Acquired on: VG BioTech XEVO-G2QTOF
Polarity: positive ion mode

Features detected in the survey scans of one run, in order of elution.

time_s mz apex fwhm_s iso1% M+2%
241 147.059 3.5e2 2 - -
242 503.191 7.4e2 2 24 -
242 225.152 4.0e2 2 - -
242 207.057 6.7e2 1 - -
242 311.128 6.5e2 1 - -
242 279.095 3.8e2 1 - -
242 238.073 7.5e2 2 - -
242 131.068 5.5e2 1 - -
242 323.132 4.9e2 1 - -
242 976.243 3.5e2 0 - -
243 207.065 6.2e2 2 - -
243 161.082 7.0e2 1 - -
243 387.199 6.3e2 1 - -
243 189.052 3.6e2 1 - -
243 189.093 3.4e2 1 - -
243 177.054 4.1e2 1 - -
243 220.106 3.7e2 2 - -
243 146.061 3.6e2 1 - -
244 193.085 3.7e2 2 - -
244 111.022 3.4e2 1 - -
244 206.048 7.6e2 1 - -
244 206.082 7.6e2 2 - -
244 579.179 6.9e2 1 - -
244 111.018 3.1e2 3 - -
244 397.164 3.4e2 2 32 -
244 207.061 3.4e2 1 - -
244 171.993 3.8e2 2 - -
244 460.125 4.2e2 2 - -
245 154.991 4.9e2 2 - -
245 111.022 4.1e2 1 - -
245 206.083 4.6e2 1 - -
245 433.121 8.3e2 1 - -
246 397.172 5.0e2 1 - -
246 207.065 4.2e2 1 - -
246 292.077 3.3e2 1 - -
246 127.038 3.7e2 2 - -
246 207.059 3.2e2 1 - -
246 122.060 6.0e2 2 - -
246 305.088 4.1e2 1 - -
246 239.130 3.6e2 1 - -
246 182.987 5.3e2 1 - -
246 111.021 3.7e2 1 - -
246 207.139 3.2e2 1 - -
246 397.162 5.2e2 1 - -
247 274.070 3.2e2 1 - -
247 130.967 7.0e2 10 - -
247 344.056 7.1e2 1 - -
247 305.087 4.2e2 1 - -
248 128.951 7.0e2 5 - -
248 310.092 5.9e2 2 - -
248 237.113 8.7e2 2 19 -
248 397.171 4.1e2 1 - -
248 171.994 3.3e2 3 - -
248 339.113 3.2e2 1 - -
248 131.069 3.2e2 2 - -
248 305.092 6.6e2 3 - -
248 343.117 4.1e2 3 - -
248 110.020 4.1e2 1 - -
249 541.183 8.0e2 3 - -
249 177.058 3.8e2 2 - -
249 137.060 4.4e2 3 - -
249 339.107 3.8e2 2 - -
249 155.068 8.4e2 1 - -
249 141.958 3.4e2 1 - -
249 336.082 3.2e2 1 - -
249 182.983 6.2e2 1 - -
249 123.045 6.2e2 2 - -
249 441.140 7.5e2 1 - -
249 458.114 3.2e2 1 - -
250 201.055 3.6e2 3 - -
250 177.055 4.4e2 5 - -
250 347.126 3.4e2 2 - -
251 207.139 4.8e2 2 - -
251 512.202 7.3e2 2 34 -
251 124.112 8.4e2 3 - -
252 169.978 9.5e2 4 - -
252 441.138 4.0e2 1 - -
252 110.019 4.2e2 2 - -
252 182.986 6.0e2 4 - -
252 224.067 5.1e2 2 - -
252 112.019 3.2e2 3 - -
252 210.093 3.8e2 1 - -
252 171.992 3.4e2 0 - -
252 350.009 5.0e2 1 - -
253 113.963 3.3e2 1 - -
253 383.110 4.6e2 1 - -
253 231.066 3.2e2 1 - -
253 734.079 3.2e2 1 - -
253 392.040 9.1e2 2 - -
253 190.110 3.9e2 1 - -
253 350.013 7.1e2 0 - -
253 1076.160 5.6e2 3 - -
253 737.079 3.4e2 2 - -
253 601.062 3.3e2 1 52 -
253 1076.180 5.6e2 1 - -
253 413.012 3.9e2 1 - -
253 601.071 3.8e2 1 - -
253 619.070 3.3e2 1 - -
254 130.066 4.4e2 2 - -
254 1415.212 3.4e2 1 - -
254 412.022 3.3e2 0 - -
254 736.078 3.1e2 1 - -
254 649.120 5.8e2 1 24 -
254 737.098 4.2e2 1 - -
254 518.137 4.0e2 1 - -
254 393.076 3.7e2 1 - -
254 355.122 7.0e2 1 - -
254 679.160 6.1e2 1 - -
254 457.100 3.3e2 1 - -
254 527.104 8.1e2 2 - -
254 380.046 3.5e2 1 - -
254 1416.229 3.4e2 2 97 -
254 1415.239 7.7e2 1 70 42
254 457.119 6.0e2 0 - -
254 1077.159 4.4e2 1 - -
254 395.012 7.1e2 1 - -
254 193.050 6.8e2 3 - -
254 355.065 4.5e2 1 - -
254 514.116 3.8e2 1 - -
254 358.115 3.5e2 1 - -
254 1074.150 3.3e2 3 - -
254 209.045 9.3e2 4 - -
254 545.134 6.8e2 1 - -
254 547.142 4.5e2 1 - -
254 223.062 3.9e2 1 - -
254 130.068 3.5e2 1 - -
254 736.087 3.3e2 1 - -
254 392.044 7.7e2 3 21 35
254 206.058 5.5e2 3 - -
254 1077.172 4.8e2 3 - -
254 317.104 4.4e2 2 - -
254 1019.225 3.4e2 2 - -
255 192.042 6.6e2 4 - -
255 240.092 5.9e2 1 - -
255 503.117 5.8e2 3 43 -
255 350.006 4.6e2 0 - -
255 561.150 3.8e2 1 - -
255 1076.197 3.4e2 1 - -
255 391.065 8.2e2 3 - -
255 226.078 7.3e2 1 - -
255 223.059 4.1e2 1 - -
255 385.123 3.4e2 1 - -
255 679.152 9.5e2 4 52 -
255 601.061 3.6e2 0 - -
255 330.110 3.3e2 1 - -
255 363.069 6.6e2 3 - -
255 1021.240 4.8e2 2 - -
255 393.082 4.4e2 1 - -
255 127.039 3.5e2 2 - -
255 681.171 9.0e2 1 - -
255 383.121 8.0e2 1 - -
255 633.111 7.5e2 2 - -
255 315.133 5.6e2 2 - -
255 177.047 4.8e2 1 - -
255 679.166 4.6e2 1 - -
255 458.119 4.4e2 1 - -
255 514.102 8.5e2 1 - -
255 137.060 6.9e2 2 - -
255 373.074 3.8e2 1 - -
255 384.115 4.7e2 1 - -
255 531.108 4.0e2 1 - -
255 1181.293 4.0e2 3 - -
255 885.205 3.1e2 2 - -
255 194.058 6.4e2 1 - -
255 326.061 3.3e2 1 - -
255 561.178 4.2e2 1 - -
255 458.105 3.3e2 1 - -
256 736.098 3.5e2 1 - -
256 335.164 8.7e2 1 - -
256 735.085 8.5e2 1 22 -
256 469.179 7.2e2 1 - -
256 545.127 6.9e2 2 - -
256 342.088 6.3e2 2 - -
256 193.049 6.2e2 3 - -
256 731.149 4.2e2 1 - -
256 465.216 4.2e2 1 - -
256 395.013 4.1e2 2 39 -
256 327.069 3.4e2 2 - -
256 518.137 7.0e2 4 - -
256 160.078 3.2e2 1 - -
256 155.071 6.4e2 2 - -
256 229.978 4.7e2 1 - -
256 324.078 4.1e2 1 - -
256 394.997 3.6e2 1 - -
256 326.065 3.9e2 1 - -
256 275.060 3.5e2 1 - -
256 562.169 5.0e2 2 - -
256 384.111 3.8e2 1 - -
256 130.968 3.2e2 0 - -
257 119.050 7.0e2 3 - -
257 384.118 4.8e2 3 - -
257 1181.309 3.9e2 1 - -
257 351.085 3.7e2 1 - -
257 209.047 5.1e2 2 - -
257 130.966 5.7e2 4 - -
258 207.139 6.0e2 3 - -
258 297.058 3.4e2 1 - -
258 436.034 8.8e2 2 - -
258 363.073 7.5e2 1 - -
258 119.048 5.5e2 2 - -
258 380.048 4.8e2 1 - -
258 381.048 3.9e2 1 - -
258 734.070 4.6e2 3 - -
258 649.134 8.9e2 2 - -
258 231.067 5.8e2 1 - -
258 470.187 4.0e2 2 - -
258 436.027 7.3e2 2 - -
258 518.127 3.3e2 1 - -
258 353.175 5.4e2 1 - -
259 386.145 4.0e2 3 - -
259 110.020 4.5e2 0 - -
259 734.091 3.5e2 1 - -
259 182.984 4.4e2 1 - -
259 737.094 4.0e2 1 - -
259 736.099 3.7e2 1 - -
259 649.119 5.1e2 1 - -
259 394.004 3.6e2 2 - -
259 206.059 3.2e2 1 - -
259 735.071 8.0e2 1 - -
259 353.170 4.2e2 1 - -
259 229.977 3.7e2 2 - -
259 395.010 7.0e2 2 - -
259 735.089 5.5e2 1 - -
259 514.102 4.1e2 1 - -
259 384.112 3.3e2 1 - -
260 545.122 3.3e2 1 - -
260 469.187 6.6e2 1 - -
260 363.063 5.2e2 1 21 -
260 147.043 9.1e2 1 - -
260 679.143 4.7e2 1 - -
260 436.030 5.2e2 1 - -
260 342.089 3.5e2 1 - -
260 391.072 3.4e2 1 - -
260 679.153 5.4e2 1 - -
260 331.117 9.0e2 2 - -
260 209.070 4.8e2 1 - -
260 275.056 3.5e2 2 - -
260 518.150 3.2e2 1 - -
260 469.178 4.8e2 2 - -
261 209.158 4.9e2 1 - -
261 391.067 4.5e2 1 - -
261 395.001 3.5e2 1 - -
261 341.139 5.5e2 3 - -
261 518.142 3.6e2 1 - -
261 209.153 5.5e2 2 - -
261 130.966 5.0e2 1 - -
261 323.129 3.7e2 1 - -
261 363.070 3.6e2 1 - -
261 679.149 3.5e2 1 - -
261 209.041 3.4e2 1 - -
261 391.060 3.4e2 1 - -
261 137.060 3.7e2 1 - -
262 182.984 5.0e2 3 - -
262 111.020 4.6e2 2 - -
262 175.076 3.6e2 2 - -
262 166.108 3.8e2 1 - -
262 111.022 4.1e2 2 - -
263 182.987 3.8e2 1 - -
263 339.074 5.2e2 1 - -
263 116.035 3.4e2 1 - -
263 169.978 8.1e2 3 - -
263 115.041 4.6e2 3 - -
263 180.032 4.5e2 2 - -
264 171.991 4.5e2 1 - -
264 355.119 4.5e2 3 - -
264 109.101 3.9e2 2 - -
264 339.065 3.2e2 1 - -
264 116.033 3.5e2 2 - -
264 119.052 6.6e2 3 - -
264 165.105 8.3e2 1 - -
264 184.140 3.3e2 1 - -
264 141.956 3.2e2 1 - -
265 115.038 3.3e2 1 - -
265 186.956 8.5e2 6 - -
265 517.143 3.3e2 1 - -
265 111.020 3.3e2 3 - -
265 339.073 3.2e2 1 - -
265 191.034 7.6e2 3 - -
265 340.077 7.4e2 2 - -
266 317.148 4.0e2 1 - -
266 231.051 3.2e2 1 - -
266 317.045 5.8e2 1 - -
266 127.039 5.6e2 3 - -
266 517.139 3.7e2 1 - -
266 209.157 4.4e2 1 - -
266 137.097 3.6e2 0 - -
267 209.153 6.9e2 2 - -
267 128.950 5.8e2 5 - -
267 649.132 4.6e2 1 - -
267 559.205 3.2e2 2 - -
267 339.066 3.2e2 2 - -
267 133.101 8.5e2 1 - -
267 597.152 4.4e2 1 - -
267 541.187 3.5e2 1 - -
267 612.112 3.9e2 2 - -
267 317.055 7.0e2 2 - -
267 648.149 3.1e2 1 - -
267 204.111 5.3e2 1 - -
267 182.080 4.3e2 1 - -
267 517.130 4.1e2 2 - -
267 383.113 5.0e2 2 - -
267 199.987 3.9e2 1 - -
268 343.121 4.3e2 1 - -
268 317.046 4.0e2 1 36 -
268 182.982 3.8e2 2 - -
268 369.117 3.8e2 1 - -
268 231.044 3.5e2 1 - -
268 221.119 7.1e2 3 - -
268 383.106 3.8e2 1 - -
268 559.202 3.4e2 1 - -
269 191.142 6.1e2 3 - -
269 110.020 5.0e2 4 - -
269 517.172 4.2e2 1 - -
269 325.107 3.9e2 1 - -
269 154.990 6.2e2 4 - -
269 186.958 7.9e2 1 - -
270 169.983 3.2e2 1 - -
270 128.953 3.5e2 2 - -
270 340.074 3.3e2 2 - -
271 355.111 7.0e2 1 - -
271 339.068 3.2e2 3 - -
271 137.061 3.6e2 1 - -
271 199.984 3.2e2 1 - -
271 169.979 7.3e2 1 - -
271 209.153 6.5e2 2 - -
271 182.985 5.2e2 2 - -
271 161.096 4.0e2 2 - -
271 517.160 3.5e2 1 - -
271 340.081 4.2e2 1 - -
271 179.107 3.7e2 2 - -
271 193.049 5.5e2 1 - -
271 231.049 4.7e2 1 - -
271 325.108 3.4e2 1 - -
272 128.950 5.6e2 3 - -
272 209.155 5.0e2 1 - -
272 383.109 4.2e2 1 - -
272 110.021 4.7e2 2 - -
272 161.099 4.2e2 1 - -
272 648.133 6.6e2 1 - -
272 207.141 3.2e2 1 - -
272 355.120 6.0e2 1 - -
272 171.992 3.7e2 2 - -
272 231.051 3.3e2 0 - -
273 513.100 3.4e2 1 - -
273 340.079 4.6e2 1 - -
273 648.126 6.6e2 1 - -
273 111.021 5.3e2 1 - -
273 112.017 3.3e2 0 - -
273 317.049 3.4e2 2 - -
273 648.139 4.9e2 2 - -
273 130.969 6.5e2 1 - -
274 130.967 6.9e2 4 - -
274 317.054 4.0e2 1 - -
274 161.098 3.2e2 1 - -
274 487.126 6.5e2 3 25 -
274 339.070 3.4e2 1 - -
274 487.121 9.0e2 2 - -
276 238.116 4.6e2 1 - -
276 409.091 6.0e2 1 - -
276 231.049 3.8e2 2 - -
276 169.977 8.9e2 5 - -
276 279.090 3.3e2 1 - -
276 137.097 4.6e2 2 - -
276 209.154 6.2e2 1 - -
276 335.062 5.0e2 2 - -
276 517.134 3.8e2 2 - -
276 189.090 3.2e2 1 - -
277 647.142 4.7e2 1 - -
277 209.160 3.8e2 1 - -
277 231.053 4.4e2 1 - -
277 171.991 3.2e2 1 - -
277 648.123 4.1e2 2 - -
277 648.134 4.4e2 2 - -
277 388.162 4.0e2 2 - -
277 209.151 3.3e2 2 - -
277 127.039 5.8e2 3 - -
277 149.045 4.9e2 1 - -
277 133.106 4.0e2 1 - -
277 161.099 3.5e2 2 - -
277 179.105 3.3e2 2 - -
278 337.106 3.4e2 1 - -
278 209.156 3.2e2 2 - -
278 189.091 3.3e2 1 - -
279 346.222 4.9e2 1 - -
279 355.119 6.7e2 1 24 -
279 207.102 4.2e2 2 - -
279 186.959 7.8e2 3 - -
279 647.119 7.5e2 1 - -
279 502.170 7.3e2 2 - -
279 369.113 3.6e2 1 - -
279 351.110 6.5e2 1 - -
279 179.109 3.7e2 2 - -
279 574.171 3.2e2 1 - -
279 1203.404 5.2e2 2 - -
279 502.186 5.1e2 1 - -
279 1203.419 4.5e2 1 - -
279 574.166 4.0e2 1 - -
279 558.168 3.8e2 1 - -
279 154.986 3.2e2 1 - -
280 111.020 5.1e2 2 - -
